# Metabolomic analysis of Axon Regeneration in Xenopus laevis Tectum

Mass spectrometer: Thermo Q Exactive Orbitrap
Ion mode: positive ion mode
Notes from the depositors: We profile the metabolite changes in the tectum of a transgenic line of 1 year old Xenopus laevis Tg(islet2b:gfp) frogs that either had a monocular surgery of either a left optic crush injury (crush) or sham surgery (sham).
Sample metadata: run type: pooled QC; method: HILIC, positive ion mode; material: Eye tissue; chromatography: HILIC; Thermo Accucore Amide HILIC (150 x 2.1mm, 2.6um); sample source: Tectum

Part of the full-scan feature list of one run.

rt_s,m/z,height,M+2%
143,786.4736,5.5e4,-
143,508.5796,5.2e4,-
143,414.3196,5.1e4,-
143,387.0856,5.0e4,-
143,394.3512,4.8e4,-
143,168.1125,4.7e4,-
143,234.2037,4.7e4,-
143,299.2682,4.6e4,-
143,143.1174,4.3e4,-
143,474.2893,4.2e4,-
143,699.4246,3.9e4,-
143,150.1273,3.5e4,-
144,155.1286,2.1e5,-
144,444.3301,1.9e5,-
144,345.2297,1.9e5,-
144,458.3457,8.9e4,-
144,577.4118,8.9e4,-
144,280.1898,7.1e4,-
144,428.3354,6.2e4,-
144,134.0800,5.6e4,-
144,254.1587,5.3e4,-
144,137.1183,2.9e4,-
145,127.1227,3.1e5,-
145,331.2077,1.7e5,-
145,478.2911,1.6e5,-
145,434.2651,1.2e5,-
145,533.3857,1.2e5,-
145,421.3156,1.1e5,-
145,168.0649,9.4e4,-
145,331.1716,7.2e4,-
145,369.3501,7.0e4,-
145,217.0769,6.9e4,-
145,342.2107,6.9e4,-
145,354.2834,6.9e4,-
145,719.4636,6.3e4,-
145,127.0863,5.8e4,-
145,367.2939,5.3e4,-
145,335.3398,5.0e4,-
145,193.1428,5.0e4,-
145,416.2837,4.9e4,-
